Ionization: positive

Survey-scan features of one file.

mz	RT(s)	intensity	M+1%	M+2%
158.154	490	3.9e3	-	-
554.462	491	1.3e4	30	-
357.137	491	7.5e3	-	-
572.369	491	4.1e3	32	-
515.390	491	1.5e4	36	12
550.385	491	6.5e3	33	-
719.626	491	4.9e3	46	-
512.503	492	1.3e4	34	-
510.435	492	1.1e4	29	-
383.203	492	1.2e4	-	-
466.407	492	5.8e3	-	-
471.363	492	1.8e4	46	-
590.456	492	4.8e3	-	-
466.412	493	6.5e3	23	-
427.335	493	1.6e4	46	11
350.279	493	5.5e3	-	-
351.287	493	1.4e4	24	8
185.115	493	7.1e3	-	-
383.311	494	1.7e4	32	-
365.199	494	5.1e3	22	-
291.265	494	4.2e3	-	-
473.299	494	2.9e4	24	4
451.316	494	2.3e4	23	-
359.240	494	7.3e3	20	-
779.542	494	6.9e3	-	-
220.023	494	4.8e3	-	-
400.304	494	3.9e3	-	-
494.563	494	8.9e3	40	-
136.021	495	5.8e3	-	-
247.167	496	4.8e3	-	-
166.105	496	7.0e3	-	-
354.284	496	7.3e3	-	-
229.139	497	8.8e3	-	-
336.324	498	2.3e4	22	-
610.576	498	1.7e4	36	8
568.426	498	6.2e3	42	-
406.268	499	6.6e3	-	-
706.595	499	4.9e3	-	-
236.073	500	6.5e3	-	-
766.544	501	5.6e3	-	-
247.163	501	4.2e3	-	-
229.139	502	9.2e3	-	-
312.089	502	6.4e3	-	-
341.303	503	1.5e4	22	-
248.055	503	4.5e3	22	-
425.213	503	1.0e4	22	-
685.433	503	9.3e3	-	-
633.149	503	6.7e3	51	41
355.067	503	4.0e3	39	-
284.292	503	4.0e3	-	-
744.573	505	5.0e3	-	-
686.438	505	4.4e3	28	-
220.023	505	5.2e3	-	-
708.503	506	1.6e4	-	-
522.597	506	1.1e4	37	-
766.544	506	4.4e3	-	-
149.082	506	5.1e3	-	-
140.996	507	4.8e3	-	-
217.104	507	8.6e3	-	-
166.102	507	6.4e3	-	-
406.262	507	5.3e3	-	-
663.451	507	2.0e4	-	-
236.070	507	6.6e3	-	-
776.583	507	4.2e3	-	-
709.506	508	6.3e3	29	-
737.511	508	5.5e3	48	-
733.558	508	7.0e3	-	-
567.377	509	5.2e3	26	-
229.142	509	9.3e3	-	-
688.534	509	1.8e4	38	13
693.488	509	9.3e3	-	-
220.026	509	5.6e3	-	-
644.510	510	2.1e4	34	8
649.462	510	1.5e4	38	10
247.167	510	4.6e3	-	-
284.297	510	2.2e4	-	-
312.328	510	1.2e4	-	-
316.931	510	6.8e3	-	-
140.998	510	5.0e3	-	-
382.316	510	4.2e3	-	-
132.054	510	4.0e3	-	-
638.606	511	1.3e4	42	10
261.130	511	8.2e3	-	-
744.588	511	4.0e3	-	-
605.437	511	2.8e4	31	-
600.482	511	2.1e4	36	8
229.139	511	1.0e4	-	-
471.331	511	3.9e3	-	-
561.412	511	3.2e4	30	6
556.453	511	1.9e4	31	6
584.485	511	5.8e3	34	-
540.461	511	5.6e3	34	-
517.386	512	2.4e4	27	-
473.359	512	8.2e3	27	-
512.428	512	6.9e3	29	-
427.304	512	6.0e3	-	-
406.264	512	4.6e3	-	-
766.567	512	6.0e3	-	-
236.070	513	6.3e3	-	-
166.105	515	6.7e3	-	-
217.107	515	8.0e3	-	-
413.471	515	1.7e4	-	-
149.023	515	1.3e4	-	-
429.239	515	6.3e3	28	10
234.040	519	2.0e4	-	-
401.339	519	6.5e3	33	-
301.075	519	4.0e3	-	-
831.562	519	4.0e3	-	-
785.585	520	8.9e3	-	-
166.106	520	6.0e3	-	-
550.628	520	7.5e3	40	10
459.300	520	8.6e3	31	-
220.023	520	6.3e3	15	-
236.073	521	5.1e3	-	-
733.558	521	4.7e3	-	-
217.104	523	7.1e3	-	-
217.107	525	7.5e3	-	-
321.315	525	1.4e4	22	-
166.106	525	6.3e3	-	-
338.673	525	4.1e3	-	-
236.070	530	4.3e3	-	-
312.325	530	1.0e4	23	-
787.601	530	4.8e3	-	-
441.297	532	4.8e3	29	-
520.508	534	7.6e3	34	9
284.298	540	2.3e4	-	-
209.203	540	2.0e4	-	-
332.335	540	1.6e4	-	-
393.215	540	1.2e4	-	-
312.329	540	1.1e4	21	-
310.314	540	1.1e4	-	-
316.933	540	8.0e3	-	-
280.097	540	7.4e3	-	-
318.928	540	5.0e3	-	-
236.073	541	4.1e3	-	-
581.370	541	4.1e3	-	-
147.931	541	1.8e4	-	-
229.142	541	6.0e3	-	-
217.104	542	6.1e3	-	-
149.931	543	1.7e4	-	-
220.026	544	4.6e3	-	-
220.023	548	4.8e3	-	-
786.596	553	7.5e3	-	-
493.310	553	7.0e3	-	-
493.315	555	6.8e3	-	-
220.023	556	4.3e3	-	-
229.142	558	6.0e3	-	-
493.308	558	7.6e3	31	-
220.023	560	4.8e3	-	-
220.026	560	4.7e3	-	-
532.378	564	4.5e3	-	-
220.026	566	4.8e3	-	-
759.566	566	4.2e3	-	-
429.372	567	1.1e4	29	-
581.362	568	4.4e3	-	-
217.104	570	7.7e3	-	-
284.297	570	2.2e4	-	-
312.324	570	7.6e3	-	-
382.314	570	4.1e3	-	-
220.023	571	5.1e3	-	-
229.142	571	7.4e3	-	-
405.260	571	9.2e3	-	-
236.070	572	4.2e3	-	-
136.023	573	5.0e3	-	-
229.142	577	7.1e3	-	-
166.104	577	6.3e3	-	-
261.130	580	8.3e3	-	-
405.256	582	7.5e3	-	-
429.371	584	9.1e3	30	-
166.107	585	6.1e3	-	-
537.344	587	6.1e3	-	-
220.023	587	4.7e3	-	-
236.073	589	4.9e3	-	-
166.103	590	6.1e3	-	-
229.139	591	7.1e3	-	-
416.364	593	4.8e3	-	-
220.023	593	4.7e3	-	-
236.073	594	4.9e3	-	-
236.070	595	4.7e3	-	-
312.328	600	1.1e4	-	-
141.000	600	8.0e3	-	-
280.096	600	6.2e3	-	-
393.217	600	4.9e3	-	-
270.052	600	4.1e3	-	-
205.109	600	4.0e3	-	-
229.139	601	8.8e3	-	-
532.384	601	6.1e3	-	-
488.357	601	5.0e3	-	-
405.260	601	1.0e4	-	-
166.106	601	8.0e3	-	-
124.202	601	4.1e3	-	-
236.073	602	6.0e3	-	-
123.091	602	1.3e4	-	-
229.142	606	8.2e3	-	-
229.139	608	8.4e3	-	-
405.256	608	1.0e4	-	-
558.483	609	3.1e4	33	6
518.492	609	2.0e4	33	8
492.478	609	6.3e3	36	9
125.084	610	2.5e4	-	-
